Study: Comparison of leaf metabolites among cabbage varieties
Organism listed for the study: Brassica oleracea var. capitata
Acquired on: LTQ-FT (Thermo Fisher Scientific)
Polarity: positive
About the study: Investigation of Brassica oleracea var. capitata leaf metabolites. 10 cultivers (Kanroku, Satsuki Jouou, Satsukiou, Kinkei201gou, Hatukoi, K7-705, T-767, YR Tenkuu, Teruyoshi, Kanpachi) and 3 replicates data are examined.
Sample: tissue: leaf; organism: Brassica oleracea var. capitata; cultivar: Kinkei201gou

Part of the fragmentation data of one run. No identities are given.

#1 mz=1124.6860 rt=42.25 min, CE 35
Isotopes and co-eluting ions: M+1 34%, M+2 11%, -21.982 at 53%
| ProductMz | rel. int. |
| --- | --- |
| 994.6066 | 6 |
| 995.5919 | 7 |
| 1038.6306 | 4 |
| 1065.6907 | 82 |
| 1066.6418 | 100 |
| 1095.7200 | 3 |
| 1096.7097 | 3 |
| 1105.6887 | 19 |
| 1106.6510 | 26 |

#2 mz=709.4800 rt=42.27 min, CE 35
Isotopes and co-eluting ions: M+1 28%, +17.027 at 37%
| ProductMz | rel. int. |
| --- | --- |
| 597.4270 | 100 |
| 691.3350 | 3 |

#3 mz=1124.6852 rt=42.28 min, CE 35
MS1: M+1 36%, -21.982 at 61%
| ProductMz | rel. int. |
| --- | --- |
| 994.6255 | 8 |
| 995.6614 | 7 |
| 1037.6814 | 4 |
| 1038.6379 | 4 |
| 1065.6968 | 100 |
| 1066.6442 | 90 |
| 1095.6575 | 5 |
| 1096.6709 | 4 |
| 1105.6731 | 22 |
| 1106.6879 | 23 |

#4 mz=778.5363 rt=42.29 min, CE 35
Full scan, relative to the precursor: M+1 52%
| ProductMz | rel. int. |
| --- | --- |
| 338.3086 | 18 |
| 370.8369 | 18 |
| 447.8805 | 15 |
| 500.1495 | 100 |
| 518.4418 | 92 |
| 595.2162 | 20 |
| 644.6373 | 12 |
| 647.1495 | 19 |
| 665.2444 | 38 |
| 666.3366 | 23 |
| 674.2162 | 21 |
| 689.0792 | 24 |
| 742.5504 | 44 |
| 760.1913 | 16 |

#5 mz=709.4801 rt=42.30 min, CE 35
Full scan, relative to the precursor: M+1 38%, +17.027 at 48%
| ProductMz | rel. int. |
| --- | --- |
| 596.9218 | 18 |
| 597.5291 | 100 |
| 611.3102 | 3 |

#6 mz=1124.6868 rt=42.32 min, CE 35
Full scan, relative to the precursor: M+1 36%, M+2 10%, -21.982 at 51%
| ProductMz | rel. int. |
| --- | --- |
| 994.5352 | 6 |
| 995.6714 | 7 |
| 1038.7417 | 3 |
| 1065.6284 | 79 |
| 1066.6241 | 100 |
| 1096.7366 | 4 |
| 1105.7815 | 21 |
| 1106.6760 | 22 |

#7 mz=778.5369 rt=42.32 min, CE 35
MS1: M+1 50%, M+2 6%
| ProductMz | rel. int. |
| --- | --- |
| 331.2886 | 13 |
| 413.2646 | 9 |
| 432.3591 | 13 |
| 453.3372 | 13 |
| 489.6804 | 11 |
| 500.4172 | 94 |
| 518.1431 | 100 |
| 574.4623 | 11 |
| 604.1735 | 10 |
| 606.6000 | 13 |
| 637.2137 | 13 |
| 665.9652 | 41 |
| 666.6279 | 24 |
| 700.4550 | 13 |

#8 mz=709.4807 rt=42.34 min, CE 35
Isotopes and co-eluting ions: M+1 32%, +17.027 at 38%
| ProductMz | rel. int. |
| --- | --- |
| 597.4636 | 100 |
| 691.2877 | 3 |

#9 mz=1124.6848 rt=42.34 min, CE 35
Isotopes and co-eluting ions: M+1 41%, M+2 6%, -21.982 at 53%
| ProductMz | rel. int. |
| --- | --- |
| 994.6044 | 7 |
| 995.7672 | 7 |
| 1037.6884 | 4 |
| 1038.7632 | 4 |
| 1065.6426 | 99 |
| 1066.6407 | 100 |
| 1095.6857 | 3 |
| 1096.7257 | 4 |
| 1105.6670 | 24 |
| 1106.7443 | 25 |

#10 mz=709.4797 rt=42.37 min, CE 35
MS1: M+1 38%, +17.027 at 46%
| ProductMz | rel. int. |
| --- | --- |
| 596.8603 | 12 |
| 597.4661 | 100 |

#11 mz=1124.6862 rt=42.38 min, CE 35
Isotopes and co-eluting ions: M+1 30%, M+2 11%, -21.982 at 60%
| ProductMz | rel. int. |
| --- | --- |
| 994.6260 | 7 |
| 995.6509 | 6 |
| 1037.6328 | 4 |
| 1038.6221 | 3 |
| 1065.6931 | 100 |
| 1066.6508 | 85 |
| 1095.6353 | 4 |
| 1105.6887 | 21 |
| 1106.7402 | 21 |

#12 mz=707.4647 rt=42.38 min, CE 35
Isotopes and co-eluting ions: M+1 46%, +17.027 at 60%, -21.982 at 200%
| ProductMz | rel. int. |
| --- | --- |
| 409.2388 | 3 |
| 469.3315 | 5 |
| 520.9047 | 3 |
| 559.4443 | 3 |
| 573.5574 | 3 |
| 594.9876 | 11 |
| 595.6120 | 100 |
| 689.4881 | 5 |

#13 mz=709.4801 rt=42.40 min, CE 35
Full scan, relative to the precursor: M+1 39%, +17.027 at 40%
| ProductMz | rel. int. |
| --- | --- |
| 597.4957 | 100 |
| 611.3909 | 3 |
| 691.2504 | 3 |

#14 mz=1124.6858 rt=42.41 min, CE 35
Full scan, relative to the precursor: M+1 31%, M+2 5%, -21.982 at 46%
| ProductMz | rel. int. |
| --- | --- |
| 994.6152 | 5 |
| 995.6310 | 7 |
| 1038.6670 | 4 |
| 1065.6538 | 66 |
| 1066.6262 | 100 |
| 1096.6665 | 4 |
| 1105.7126 | 16 |
| 1106.6632 | 26 |

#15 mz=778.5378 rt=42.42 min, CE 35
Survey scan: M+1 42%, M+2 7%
| ProductMz | rel. int. |
| --- | --- |
| 499.7485 | 25 |
| 500.3688 | 100 |
| 518.0112 | 22 |
| 525.4723 | 6 |
| 558.8141 | 9 |
| 571.9286 | 13 |
| 595.6577 | 9 |
| 664.4458 | 9 |
| 665.4489 | 14 |
| 680.9417 | 8 |
| 735.0456 | 8 |
| 742.1708 | 7 |
| 759.4028 | 8 |
| 760.6060 | 11 |

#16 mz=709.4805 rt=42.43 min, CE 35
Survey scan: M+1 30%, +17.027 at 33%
| ProductMz | rel. int. |
| --- | --- |
| 597.4027 | 100 |
| 611.2988 | 5 |
| 691.2852 | 5 |

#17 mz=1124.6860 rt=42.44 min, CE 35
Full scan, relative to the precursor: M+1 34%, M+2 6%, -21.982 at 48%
| ProductMz | rel. int. |
| --- | --- |
| 994.6318 | 8 |
| 995.6516 | 7 |
| 1038.6477 | 4 |
| 1065.6816 | 100 |
| 1066.6608 | 100 |
| 1095.6685 | 3 |
| 1096.8065 | 3 |
| 1105.6794 | 25 |
| 1106.6746 | 26 |

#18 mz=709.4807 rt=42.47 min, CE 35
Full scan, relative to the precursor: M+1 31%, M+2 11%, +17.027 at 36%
| ProductMz | rel. int. |
| --- | --- |
| 596.7301 | 13 |
| 597.4858 | 100 |

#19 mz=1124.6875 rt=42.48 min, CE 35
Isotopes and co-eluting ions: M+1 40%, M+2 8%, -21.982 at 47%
| ProductMz | rel. int. |
| --- | --- |
| 994.6777 | 7 |
| 995.6195 | 7 |
| 1038.7264 | 4 |
| 1065.6851 | 100 |
| 1066.6445 | 95 |
| 1095.5988 | 4 |
| 1096.7190 | 4 |
| 1105.6627 | 22 |
| 1106.6615 | 23 |

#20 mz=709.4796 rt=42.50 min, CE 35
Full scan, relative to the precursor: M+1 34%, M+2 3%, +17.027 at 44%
| ProductMz | rel. int. |
| --- | --- |
| 541.5759 | 3 |
| 579.5922 | 6 |
| 596.5004 | 15 |
| 597.4998 | 100 |
| 691.3065 | 9 |

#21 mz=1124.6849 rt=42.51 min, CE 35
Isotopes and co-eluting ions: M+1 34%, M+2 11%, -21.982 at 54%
| ProductMz | rel. int. |
| --- | --- |
| 994.5449 | 7 |
| 995.6071 | 7 |
| 1038.6948 | 3 |
| 1065.6908 | 85 |
| 1066.6549 | 100 |
| 1095.6189 | 4 |
| 1096.7095 | 3 |
| 1105.6665 | 21 |
| 1106.6082 | 26 |

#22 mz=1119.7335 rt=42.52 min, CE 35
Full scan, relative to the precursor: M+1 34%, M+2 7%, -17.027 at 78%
| ProductMz | rel. int. |
| --- | --- |
| 519.2559 | 16 |
| 571.5177 | 24 |
| 809.4446 | 20 |
| 864.7211 | 13 |
| 906.4458 | 20 |
| 918.6230 | 19 |
| 948.9166 | 15 |
| 958.6791 | 48 |
| 986.1438 | 17 |
| 994.6685 | 78 |
| 1009.1272 | 35 |
| 1076.0372 | 23 |
| 1091.6202 | 100 |
| 1092.9937 | 81 |

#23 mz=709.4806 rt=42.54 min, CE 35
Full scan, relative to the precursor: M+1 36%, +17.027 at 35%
| ProductMz | rel. int. |
| --- | --- |
| 597.4825 | 100 |

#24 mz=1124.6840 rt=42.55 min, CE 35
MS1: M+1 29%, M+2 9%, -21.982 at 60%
| ProductMz | rel. int. |
| --- | --- |
| 994.6121 | 8 |
| 995.6704 | 7 |
| 1037.7145 | 4 |
| 1038.6609 | 4 |
| 1065.6793 | 100 |
| 1066.6353 | 96 |
| 1095.6250 | 3 |
| 1096.6683 | 3 |
| 1105.6614 | 24 |
| 1106.6379 | 23 |

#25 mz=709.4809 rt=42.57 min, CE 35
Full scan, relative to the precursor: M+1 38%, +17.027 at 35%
| ProductMz | rel. int. |
| --- | --- |
| 597.0150 | 37 |
| 597.6304 | 100 |
| 691.5565 | 6 |

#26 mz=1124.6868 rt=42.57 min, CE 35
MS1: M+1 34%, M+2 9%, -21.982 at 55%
| ProductMz | rel. int. |
| --- | --- |
| 994.6138 | 6 |
| 995.7039 | 7 |
| 1037.6694 | 4 |
| 1038.6104 | 4 |
| 1065.6985 | 83 |
| 1066.6602 | 100 |
| 1096.6904 | 3 |
| 1105.7010 | 17 |
| 1106.6694 | 25 |

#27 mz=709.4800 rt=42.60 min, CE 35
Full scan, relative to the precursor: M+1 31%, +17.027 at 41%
| ProductMz | rel. int. |
| --- | --- |
| 597.5643 | 100 |

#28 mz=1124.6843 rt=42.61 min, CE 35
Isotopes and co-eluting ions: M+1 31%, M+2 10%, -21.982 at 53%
| ProductMz | rel. int. |
| --- | --- |
| 994.5530 | 6 |
| 995.5436 | 7 |
| 1038.6799 | 4 |
| 1065.6467 | 79 |
| 1066.6077 | 100 |
| 1096.6940 | 4 |
| 1105.6891 | 19 |
| 1106.6421 | 26 |

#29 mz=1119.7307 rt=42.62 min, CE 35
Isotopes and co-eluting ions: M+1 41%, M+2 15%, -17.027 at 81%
| ProductMz | rel. int. |
| --- | --- |
| 581.3243 | 16 |
| 586.6008 | 33 |
| 694.5872 | 17 |
| 795.1593 | 16 |
| 834.7076 | 20 |
| 837.9355 | 21 |
| 848.8613 | 29 |
| 963.7050 | 21 |
| 986.8198 | 15 |
| 1008.6477 | 31 |
| 1029.6615 | 29 |
| 1075.5190 | 38 |
| 1091.5388 | 100 |
| 1092.9445 | 22 |

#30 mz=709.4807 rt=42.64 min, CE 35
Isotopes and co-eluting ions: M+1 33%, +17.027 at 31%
| ProductMz | rel. int. |
| --- | --- |
| 597.4229 | 100 |
| 611.4312 | 3 |
| 691.5125 | 4 |

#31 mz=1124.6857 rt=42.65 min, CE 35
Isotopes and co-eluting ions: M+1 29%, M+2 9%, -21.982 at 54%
| ProductMz | rel. int. |
| --- | --- |
| 994.5295 | 4 |
| 995.6064 | 8 |
| 1038.5962 | 4 |
| 1065.8081 | 53 |
| 1066.7014 | 100 |
| 1105.7449 | 9 |
| 1106.6809 | 29 |

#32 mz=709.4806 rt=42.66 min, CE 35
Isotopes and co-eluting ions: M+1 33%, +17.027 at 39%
| ProductMz | rel. int. |
| --- | --- |
| 596.9425 | 18 |
| 597.5887 | 100 |
| 611.4083 | 4 |

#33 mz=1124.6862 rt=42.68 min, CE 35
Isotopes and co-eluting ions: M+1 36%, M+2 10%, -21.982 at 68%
| ProductMz | rel. int. |
| --- | --- |
| 994.5974 | 7 |
| 995.6466 | 7 |
| 1038.6150 | 4 |
| 1065.6611 | 100 |
| 1066.6323 | 87 |
| 1095.6743 | 3 |
| 1105.6870 | 22 |
| 1106.6479 | 20 |

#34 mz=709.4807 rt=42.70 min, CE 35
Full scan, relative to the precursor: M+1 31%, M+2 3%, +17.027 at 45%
| ProductMz | rel. int. |
| --- | --- |
| 597.4404 | 100 |

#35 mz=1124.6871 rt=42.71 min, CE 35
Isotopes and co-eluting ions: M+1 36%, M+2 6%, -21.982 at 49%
| ProductMz | rel. int. |
| --- | --- |
| 994.6135 | 7 |
| 995.6177 | 7 |
| 1037.6952 | 4 |
| 1038.7252 | 4 |
| 1065.6624 | 99 |
| 1066.6357 | 100 |
| 1095.6282 | 3 |
| 1096.6030 | 4 |
| 1105.6646 | 22 |
| 1106.6064 | 25 |

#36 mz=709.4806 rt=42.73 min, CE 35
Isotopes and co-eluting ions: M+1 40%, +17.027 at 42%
| ProductMz | rel. int. |
| --- | --- |
| 597.4415 | 100 |
| 691.5674 | 3 |

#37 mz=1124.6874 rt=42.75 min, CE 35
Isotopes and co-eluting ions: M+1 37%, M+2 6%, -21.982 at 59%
| ProductMz | rel. int. |
| --- | --- |
| 994.6772 | 5 |
| 995.6589 | 8 |
| 1038.7417 | 4 |
| 1065.7158 | 65 |
| 1066.6624 | 100 |
| 1096.7961 | 4 |
| 1105.6880 | 15 |
| 1106.6714 | 25 |

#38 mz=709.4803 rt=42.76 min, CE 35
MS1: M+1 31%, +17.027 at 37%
| ProductMz | rel. int. |
| --- | --- |
| 597.4476 | 100 |

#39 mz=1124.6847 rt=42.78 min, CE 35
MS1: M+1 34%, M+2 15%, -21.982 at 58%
| ProductMz | rel. int. |
| --- | --- |
| 994.5916 | 7 |
| 995.6602 | 7 |
| 1038.6121 | 3 |
| 1065.6466 | 100 |
| 1066.6283 | 97 |
| 1095.6084 | 4 |
| 1096.7013 | 3 |
| 1105.6267 | 21 |
| 1106.6393 | 27 |

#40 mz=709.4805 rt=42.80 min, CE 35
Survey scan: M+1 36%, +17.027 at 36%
| ProductMz | rel. int. |
| --- | --- |
| 596.4814 | 24 |
| 597.5216 | 100 |
| 611.2584 | 5 |
| 691.3256 | 4 |

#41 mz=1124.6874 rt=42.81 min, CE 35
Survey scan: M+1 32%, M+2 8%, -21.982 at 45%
| ProductMz | rel. int. |
| --- | --- |
| 994.5974 | 5 |
| 995.6306 | 8 |
| 1038.6416 | 4 |
| 1065.6477 | 78 |
| 1066.6440 | 100 |
| 1096.6996 | 4 |
| 1105.7992 | 20 |
| 1106.6744 | 24 |

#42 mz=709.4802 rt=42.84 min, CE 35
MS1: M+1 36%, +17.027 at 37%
| ProductMz | rel. int. |
| --- | --- |
| 597.4713 | 100 |
| 611.3902 | 9 |

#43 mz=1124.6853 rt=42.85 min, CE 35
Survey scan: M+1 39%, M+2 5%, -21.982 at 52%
| ProductMz | rel. int. |
| --- | --- |
| 994.5349 | 7 |
| 995.6243 | 7 |
| 1037.6794 | 3 |
| 1038.6328 | 3 |
| 1065.6755 | 100 |
| 1066.6406 | 92 |
| 1095.6008 | 3 |
| 1105.6787 | 22 |
| 1106.6306 | 25 |

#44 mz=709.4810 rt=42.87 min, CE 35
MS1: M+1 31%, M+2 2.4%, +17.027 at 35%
| ProductMz | rel. int. |
| --- | --- |
| 596.9785 | 16 |
| 597.6556 | 100 |
| 691.4340 | 3 |

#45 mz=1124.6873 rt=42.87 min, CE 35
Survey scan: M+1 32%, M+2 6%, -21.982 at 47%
| ProductMz | rel. int. |
| --- | --- |
| 994.5751 | 6 |
| 995.6173 | 6 |
| 1038.6641 | 3 |
| 1065.6133 | 75 |
| 1066.6160 | 100 |
| 1096.7346 | 4 |
| 1105.6583 | 17 |
| 1106.6487 | 25 |

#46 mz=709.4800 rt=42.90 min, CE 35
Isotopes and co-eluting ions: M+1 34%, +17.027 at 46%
| ProductMz | rel. int. |
| --- | --- |
| 597.4540 | 100 |
| 691.3139 | 4 |

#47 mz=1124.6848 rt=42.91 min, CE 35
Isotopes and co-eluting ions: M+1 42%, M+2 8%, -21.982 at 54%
| ProductMz | rel. int. |
| --- | --- |
| 994.5967 | 3 |
| 995.6969 | 7 |
| 1038.6414 | 5 |
| 1065.6753 | 43 |
| 1066.6133 | 100 |
| 1096.6262 | 3 |
| 1105.6829 | 8 |
| 1106.6730 | 27 |

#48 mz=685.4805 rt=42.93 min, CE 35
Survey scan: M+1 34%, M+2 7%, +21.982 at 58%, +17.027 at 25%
| ProductMz | rel. int. |
| --- | --- |
| 221.2346 | 36 |
| 260.1985 | 49 |
| 279.1580 | 37 |
| 407.2739 | 53 |
| 408.9783 | 48 |
| 428.9043 | 99 |
| 447.0075 | 39 |
| 479.5172 | 41 |
| 573.2922 | 100 |
| 587.5408 | 95 |
| 591.2046 | 40 |
| 628.5305 | 63 |
| 653.7544 | 85 |
| 668.8178 | 65 |

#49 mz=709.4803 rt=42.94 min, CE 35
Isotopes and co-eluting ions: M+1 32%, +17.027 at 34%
| ProductMz | rel. int. |
| --- | --- |
| 597.5441 | 100 |

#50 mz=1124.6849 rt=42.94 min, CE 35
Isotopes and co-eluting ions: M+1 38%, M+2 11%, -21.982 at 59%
| ProductMz | rel. int. |
| --- | --- |
| 994.5391 | 8 |
| 995.5762 | 7 |
| 1038.7114 | 3 |
| 1065.6910 | 100 |
| 1066.6478 | 87 |
| 1095.6580 | 3 |
| 1105.6699 | 22 |
| 1106.6736 | 21 |

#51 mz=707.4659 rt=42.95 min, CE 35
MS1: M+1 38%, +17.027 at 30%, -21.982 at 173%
| ProductMz | rel. int. |
| --- | --- |
| 503.5386 | 3 |
| 521.3690 | 3 |
| 573.4351 | 4 |
| 595.3930 | 100 |
| 609.2469 | 7 |
| 613.5807 | 9 |
| 694.0651 | 3 |

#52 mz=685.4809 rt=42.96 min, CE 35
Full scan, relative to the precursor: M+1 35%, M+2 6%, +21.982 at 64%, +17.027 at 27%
| ProductMz | rel. int. |
| --- | --- |
| 317.3376 | 47 |
| 352.2098 | 30 |
| 407.1135 | 65 |
| 429.1902 | 42 |
| 447.0715 | 37 |
| 450.3052 | 35 |
| 573.1826 | 43 |
| 586.8727 | 40 |
| 587.5818 | 58 |
| 605.7527 | 100 |
| 625.4806 | 31 |
| 650.0322 | 54 |
| 653.2052 | 49 |
| 670.2447 | 54 |

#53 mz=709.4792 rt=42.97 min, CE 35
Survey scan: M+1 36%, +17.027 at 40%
| ProductMz | rel. int. |
| --- | --- |
| 596.3032 | 10 |
| 597.4655 | 100 |
| 691.3510 | 3 |

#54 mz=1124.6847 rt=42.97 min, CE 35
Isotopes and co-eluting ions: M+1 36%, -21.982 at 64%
| ProductMz | rel. int. |
| --- | --- |
| 994.6453 | 8 |
| 995.6301 | 7 |
| 1037.7213 | 3 |
| 1038.6973 | 4 |
| 1065.6943 | 100 |
| 1066.6561 | 91 |
| 1095.7350 | 4 |
| 1105.6335 | 23 |
| 1106.6683 | 26 |

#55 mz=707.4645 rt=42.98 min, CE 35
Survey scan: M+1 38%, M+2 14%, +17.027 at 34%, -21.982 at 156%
| ProductMz | rel. int. |
| --- | --- |
| 573.4337 | 4 |
| 595.4613 | 100 |
| 609.5860 | 7 |
| 613.5158 | 5 |
| 689.4061 | 6 |

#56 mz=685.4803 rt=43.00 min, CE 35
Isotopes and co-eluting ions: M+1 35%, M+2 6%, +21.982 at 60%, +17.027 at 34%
| ProductMz | rel. int. |
| --- | --- |
| 261.3262 | 39 |
| 299.2661 | 36 |
| 328.8802 | 27 |
| 407.1839 | 100 |
| 439.0607 | 21 |
| 550.7630 | 22 |
| 573.3088 | 85 |
| 583.1069 | 25 |
| 585.5167 | 41 |
| 587.3840 | 48 |
| 605.4184 | 25 |
| 625.5699 | 36 |
| 638.8497 | 29 |
| 643.3975 | 31 |

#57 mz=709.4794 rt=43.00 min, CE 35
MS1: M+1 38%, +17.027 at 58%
| ProductMz | rel. int. |
| --- | --- |
| 597.4208 | 100 |

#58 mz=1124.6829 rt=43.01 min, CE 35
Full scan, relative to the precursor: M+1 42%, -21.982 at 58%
| ProductMz | rel. int. |
| --- | --- |
| 994.5889 | 6 |
| 995.5647 | 7 |
| 1037.7543 | 3 |
| 1038.6025 | 4 |
| 1065.6462 | 75 |
| 1066.6117 | 100 |
| 1095.7445 | 3 |
| 1096.7566 | 4 |
| 1105.7839 | 20 |
| 1106.6870 | 22 |

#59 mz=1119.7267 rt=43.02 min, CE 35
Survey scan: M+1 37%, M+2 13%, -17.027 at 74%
| ProductMz | rel. int. |
| --- | --- |
| 668.4055 | 46 |
| 833.5090 | 64 |
| 835.6982 | 71 |
| 855.4830 | 33 |
| 860.2938 | 30 |
| 921.1237 | 28 |
| 972.6080 | 41 |
| 989.4763 | 37 |
| 1008.7510 | 100 |
| 1009.9310 | 54 |
| 1055.5635 | 77 |
| 1075.2400 | 26 |
| 1092.3424 | 57 |
| 1101.6018 | 42 |

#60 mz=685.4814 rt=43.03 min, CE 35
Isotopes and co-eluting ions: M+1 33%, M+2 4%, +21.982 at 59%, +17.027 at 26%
| ProductMz | rel. int. |
| --- | --- |
| 335.1809 | 26 |
| 391.4432 | 37 |
| 407.2034 | 53 |
| 429.4539 | 38 |
| 464.4239 | 27 |
| 475.7413 | 24 |
| 483.5763 | 23 |
| 563.2881 | 25 |
| 573.4524 | 100 |
| 587.2634 | 37 |
| 609.2758 | 49 |
| 611.4628 | 23 |
| 667.6251 | 50 |
| 668.4487 | 35 |
